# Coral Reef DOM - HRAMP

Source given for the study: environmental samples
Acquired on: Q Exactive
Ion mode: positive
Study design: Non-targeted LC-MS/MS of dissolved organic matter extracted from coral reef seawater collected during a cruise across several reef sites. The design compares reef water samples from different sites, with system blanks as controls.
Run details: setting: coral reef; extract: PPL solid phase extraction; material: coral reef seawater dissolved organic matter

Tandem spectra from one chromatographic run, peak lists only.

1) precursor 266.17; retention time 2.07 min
mz,intensity
150.1642,7
164.1447,11
165.0547,8
195.1012,12
202.0866,31
204.1030,11
204.1387,11
220.0978,14
220.1336,14
222.1494,15
230.0804,13
248.0908,86
248.1282,100
248.1654,25

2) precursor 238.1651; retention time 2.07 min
mz,intensity
134.9325,7
146.0964,10
164.0705,7
174.0917,12
176.0715,8
176.1067,10
178.1218,7
192.0656,8
192.1024,51
192.1379,6
202.0855,10
220.0613,29
220.0976,100
220.1334,42
220.9940,7

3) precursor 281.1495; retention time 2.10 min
mz,intensity
123.0792,1
245.0919,1
245.1285,21
263.1041,2
263.1386,22
281.1495,100

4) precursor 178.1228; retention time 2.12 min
mz,intensity
91.0543,11
119.0493,42
178.1227,100

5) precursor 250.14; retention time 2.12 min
mz,intensity
100.0395,1
190.0851,1
190.1224,1
203.9392,2
204.1019,1
204.1378,1
206.0821,1
208.9433,1
214.1229,1
226.9544,1
232.0974,5
232.1330,4
250.1438,100

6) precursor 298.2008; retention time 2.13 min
mz,intensity
83.0858,4
88.0394,4
95.0856,3
121.1015,3
126.0550,27
136.0624,4
137.0962,7
164.1068,7
168.1019,16
186.1127,52
193.1585,3
252.0853,3
262.1065,3
280.0824,5
280.1195,9
280.1594,4
280.1903,35
298.2008,100

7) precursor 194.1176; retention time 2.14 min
mz,intensity
107.0491,3
135.0442,41
148.1122,3
176.1072,7
194.1178,100

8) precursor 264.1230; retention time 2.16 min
mz,intensity
85.0286,3
120.0810,1
149.0593,1
150.1280,5
163.0990,1
176.1077,1
190.0862,2
196.0971,2
203.0938,1
218.1177,6
218.1540,1
220.1333,3
228.1015,1
228.1386,1
246.0758,1
246.1118,19
246.1502,4
264.1233,100

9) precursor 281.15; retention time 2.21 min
mz,intensity
111.0444,1
119.0860,1
123.0796,2
143.0854,1
147.0919,1
152.0706,1
163.0749,1
207.1128,1
218.0817,2
218.1185,1
236.0914,1
245.1287,11
246.1135,1
263.1039,5
263.1396,19
263.1694,1
264.1231,4
281.1501,100

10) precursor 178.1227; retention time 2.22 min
mz,intensity
91.0542,11
119.0492,42
178.1225,100

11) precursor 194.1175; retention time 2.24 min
mz,intensity
107.0493,3
135.0441,43
148.1121,4
176.1070,9
194.1177,100

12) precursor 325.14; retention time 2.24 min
mz,intensity
81.0336,13
105.0700,3
152.0704,4
163.0420,3
175.0752,4
189.0909,7
234.1129,4
262.1075,7
263.1385,7
279.1328,10
280.1165,3
289.1161,10
290.1025,4
307.0884,9
307.1284,37
307.1660,6
308.1134,10
325.1387,100

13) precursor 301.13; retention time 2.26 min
mz,intensity
83.0494,26
91.0546,28
93.0698,30
107.0488,33
123.0798,30
135.0801,27
145.1012,38
147.0813,32
149.0590,39
191.0701,42
192.9951,28
202.1059,29
209.0797,42
215.9111,35
219.0650,60
255.1783,100
283.0802,45
283.1718,33

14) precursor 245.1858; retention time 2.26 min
mz,intensity
96.0808,7
114.0914,82
115.0755,5
132.1019,24
227.1755,14
228.1595,87
245.1860,100

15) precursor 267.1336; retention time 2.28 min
mz,intensity
81.0701,2
91.0543,2
121.0648,2
131.0850,2
143.0856,2
147.0813,2
161.0960,2
162.0921,2
175.0754,3
203.1190,2
205.1338,2
221.1297,2
222.1127,3
231.1138,9
249.1236,38
249.1606,2
250.1068,6
267.1337,100

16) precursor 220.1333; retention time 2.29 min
mz,intensity
148.0759,1
164.0705,1
173.0835,2
174.0901,1
176.1072,1
188.1069,12
190.1230,1
196.9404,1
202.0858,1
202.1228,1
220.1332,100

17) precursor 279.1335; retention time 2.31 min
mz,intensity
87.0442,13
99.0442,1
111.0440,4
149.0234,8
159.0806,1
192.0656,2
215.1062,1
216.1018,2
233.0921,4
233.1298,1
235.1086,1
235.1449,3
244.0968,1
261.0867,5
261.1232,17
261.1511,1
262.1070,5
279.1346,100

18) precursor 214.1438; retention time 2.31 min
mz,intensity
88.0393,2
91.0541,2
93.0699,2
94.0651,1
95.0854,3
105.0698,3
119.0856,15
124.0756,2
133.1012,7
136.1121,24
142.0865,6
150.1262,1
154.1226,12
178.1227,7
179.1070,2
196.1331,28
214.1437,100

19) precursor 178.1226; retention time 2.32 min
mz,intensity
91.0543,10
119.0492,39
178.1226,100

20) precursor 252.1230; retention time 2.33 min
mz,intensity
104.1070,7
234.1125,100
252.1229,33

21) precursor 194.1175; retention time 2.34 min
mz,intensity
107.0491,4
135.0440,42
148.1123,3
176.1071,9
194.1177,100

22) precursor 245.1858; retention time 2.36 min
mz,intensity
96.0808,6
114.0914,86
115.0755,4
132.1019,25
227.1755,16
228.1595,83
245.1860,100

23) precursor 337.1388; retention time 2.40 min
mz,intensity
124.0756,2
173.0966,1
192.0659,1
246.1010,3
247.1077,2
273.1217,3
274.1076,1
275.1377,4
277.1184,3
291.1330,6
293.1505,3
301.1174,12
302.1005,2
319.0880,5
319.1282,31
319.1640,3
337.1390,100

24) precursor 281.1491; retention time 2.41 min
mz,intensity
124.0756,4
147.0917,1
165.1028,1
175.0746,1
176.1066,1
192.1019,1
193.1340,3
217.0859,1
217.1334,3
219.1497,1
227.1182,1
235.1440,3
237.1232,3
245.1283,10
263.1033,3
263.1387,21
264.1236,2
281.1498,100

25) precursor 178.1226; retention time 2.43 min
mz,intensity
91.0543,11
119.0492,41
178.1226,100

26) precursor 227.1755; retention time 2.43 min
mz,intensity
79.0545,2
96.0808,20
97.0651,1
113.1073,3
114.0915,14
115.0755,1
209.1650,23
227.1757,100

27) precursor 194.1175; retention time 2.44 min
mz,intensity
107.0494,3
135.0441,41
148.1121,2
176.0710,2
176.1071,8
176.1432,4
194.1177,100

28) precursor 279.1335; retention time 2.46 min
mz,intensity
87.0447,1
149.0234,6
159.0813,1
173.0966,1
187.0754,1
201.1028,2
215.1056,1
216.1019,2
219.1134,1
233.1292,4
234.1129,1
235.1445,3
243.1140,1
247.1089,3
261.0875,4
261.1231,15
262.1075,3
279.1345,100

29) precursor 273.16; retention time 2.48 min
mz,intensity
96.0807,4
210.1686,14
226.1106,9
227.1755,18
228.1790,100
240.1258,14
255.1497,15
273.1602,19

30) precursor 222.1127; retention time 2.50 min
mz,intensity
91.0540,4
119.0493,6
135.0439,3
147.0679,6
161.0837,3
163.0392,7
163.0751,3
176.1071,32
178.1227,9
204.1021,46
222.1128,100

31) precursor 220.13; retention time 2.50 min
mz,intensity
148.0755,1
164.0704,1
173.0838,1
174.0915,2
174.1272,1
178.0863,1
188.1070,13
202.0864,2
202.1225,3
202.1581,1
220.1334,100

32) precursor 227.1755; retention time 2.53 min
mz,intensity
79.0545,2
96.0808,19
113.1073,4
114.0914,13
209.1649,24
227.1756,100

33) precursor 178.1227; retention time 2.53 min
mz,intensity
91.0543,12
119.0492,40
178.1226,100

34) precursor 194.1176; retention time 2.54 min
mz,intensity
107.0492,3
135.0441,43
176.1071,6
194.1176,100

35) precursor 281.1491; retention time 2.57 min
mz,intensity
111.0439,3
124.0755,3
140.0704,2
147.0811,2
147.0918,2
161.0961,1
175.1124,1
195.1127,3
217.1334,3
219.1500,3
235.1447,2
237.1237,1
245.1289,19
263.1042,5
263.1386,26
264.0859,2
264.1241,2
281.1496,100

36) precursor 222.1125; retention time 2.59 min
mz,intensity
119.0492,4
147.0679,12
148.0758,3
161.0836,4
163.0389,5
163.0754,3
176.1071,59
178.1227,6
204.1020,73
222.1127,100

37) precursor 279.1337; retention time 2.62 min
mz,intensity
124.0758,1
145.1014,1
147.0808,1
149.0235,5
161.0965,1
163.0866,3
173.0957,1
216.1019,1
217.1349,1
233.1287,5
234.1134,1
235.1448,3
247.1078,13
261.0868,3
261.1229,17
261.1596,3
262.1078,4
279.1342,100

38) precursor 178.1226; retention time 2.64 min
mz,intensity
91.0543,12
119.0492,39
178.1224,100

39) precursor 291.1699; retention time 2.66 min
mz,intensity
226.1101,35
227.1178,4
240.1257,37
246.1126,4
247.0895,5
255.1492,88
259.1154,17
273.1243,8
273.1595,100
291.1727,52

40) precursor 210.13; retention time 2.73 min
mz,intensity
87.0442,100
164.1065,5
168.0766,4
192.1016,18

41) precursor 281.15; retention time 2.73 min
mz,intensity
124.0760,8
147.0917,5
159.0804,2
161.0963,2
165.1029,3
176.1070,3
195.1127,2
217.0863,2
218.1179,4
224.1282,2
235.1461,5
245.1277,8
246.1122,3
263.1032,6
263.1387,28
264.0872,2
264.1225,6
281.1497,100

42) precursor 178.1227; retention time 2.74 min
mz,intensity
91.0543,13
119.0492,47
178.1226,100

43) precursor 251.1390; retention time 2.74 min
mz,intensity
119.0858,2
122.0599,3
131.0861,2
138.0549,2
140.0709,12
163.0753,2
176.1074,6
177.0912,2
205.0838,2
215.1184,27
233.0951,7
233.1288,38
234.1127,4
251.1395,100

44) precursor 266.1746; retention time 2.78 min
mz,intensity
173.0924,2
176.1064,2
178.0865,2
202.0868,2
202.1225,3
220.0976,3
220.1335,3
230.1178,2
248.0891,4
248.1284,27
248.1665,2
266.1749,100

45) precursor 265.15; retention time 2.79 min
mz,intensity
177.0905,4
203.1179,13
219.1133,9
221.1288,25
229.0977,50
229.1334,7
247.1078,100
247.1441,45
248.1286,5

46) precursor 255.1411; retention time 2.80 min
mz,intensity
81.0700,2
85.0109,2
87.0265,3
93.0702,2
95.0856,3
97.0107,7
99.0265,3
101.0420,6
113.0420,5
119.0858,3
127.0212,3
141.0369,18
159.0477,6
161.1329,4
195.1203,27
209.1365,2
237.1275,3
255.1421,100

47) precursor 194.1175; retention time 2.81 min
mz,intensity
107.0492,4
135.0441,41
150.0916,3
161.0835,3
176.0706,2
176.1070,23
194.1177,100

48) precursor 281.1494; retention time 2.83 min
mz,intensity
105.0700,1
124.0759,1
147.0917,19
165.1029,3
173.0962,1
175.0751,1
175.1111,1
176.1071,1
189.0911,1
217.0862,2
218.1182,2
235.1083,2
235.1442,2
245.1282,2
263.1021,3
263.1387,12
264.1228,3
281.1496,100

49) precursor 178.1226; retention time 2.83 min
mz,intensity
91.0543,14
116.0707,3
119.0492,50
178.1222,100

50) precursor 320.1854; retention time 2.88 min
mz,intensity
202.1226,4
230.1540,33
239.0915,2
240.1382,3
246.1492,8
258.1486,14
267.0863,2
276.1587,6
285.0959,2
302.1137,9
302.1436,2
302.1749,2
320.1857,100

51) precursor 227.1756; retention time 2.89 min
mz,intensity
83.0857,4
100.1121,100
209.1649,32
227.1756,46

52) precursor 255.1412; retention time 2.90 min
mz,intensity
81.0700,3
85.0107,2
87.0264,3
93.0701,2
95.0856,3
97.0107,7
99.0263,3
101.0420,5
107.0856,2
113.0420,5
119.0857,3
141.0368,18
159.0477,4
161.1326,5
182.0812,4
195.1203,27
209.1361,2
255.1414,100

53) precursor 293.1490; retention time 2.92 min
mz,intensity
122.0601,3
122.0711,2
123.0795,3
124.0756,2
131.0857,2
159.0804,2
167.0815,2
202.1239,2
206.1178,28
231.1489,2
247.1073,2
247.1437,8
249.1606,3
265.1539,2
275.1020,4
275.1402,16
276.1248,2
293.1501,100

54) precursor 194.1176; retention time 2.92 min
mz,intensity
107.0489,3
135.0441,39
150.0915,4
151.0752,2
176.1070,11
194.1176,100

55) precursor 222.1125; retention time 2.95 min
mz,intensity
91.0542,4
119.0492,12
122.0967,4
135.0439,3
161.0839,4
163.0390,9
163.0756,5
176.1071,19
178.1229,9
194.1175,2
204.0655,2
204.1022,41
204.1387,4
222.1127,100

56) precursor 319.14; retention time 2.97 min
mz,intensity
133.1012,1
161.0962,1
261.1309,15
301.0809,1
301.1162,2
301.1535,2
302.0984,2
319.1355,100

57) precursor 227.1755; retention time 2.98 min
mz,intensity
83.0857,4
100.1121,100
209.1649,33
227.1756,50

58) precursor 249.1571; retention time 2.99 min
mz,intensity
99.0442,2
105.0695,1
131.0699,1
161.0962,1
188.0938,1
203.1182,1
216.0889,1
231.0754,1
231.1133,20
231.1500,1
249.1572,100

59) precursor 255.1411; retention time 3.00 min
mz,intensity
81.0700,3
87.0264,4
95.0856,3
97.0107,8
99.0264,4
101.0421,7
113.0419,6
119.0857,2
127.0213,3
133.1012,2
141.0369,20
159.0476,5
161.1326,5
182.0815,4
195.1203,29
209.1362,3
237.1317,2
255.1414,100

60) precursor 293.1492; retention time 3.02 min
mz,intensity
93.0698,2
124.0756,2
157.1012,1
159.0806,2
173.0958,2
187.1124,2
201.0908,2
229.0862,2
229.1342,2
247.1435,6
248.1277,2
249.1603,1
258.1122,2
261.1327,2
275.1011,4
275.1386,19
276.1226,3
293.1503,100
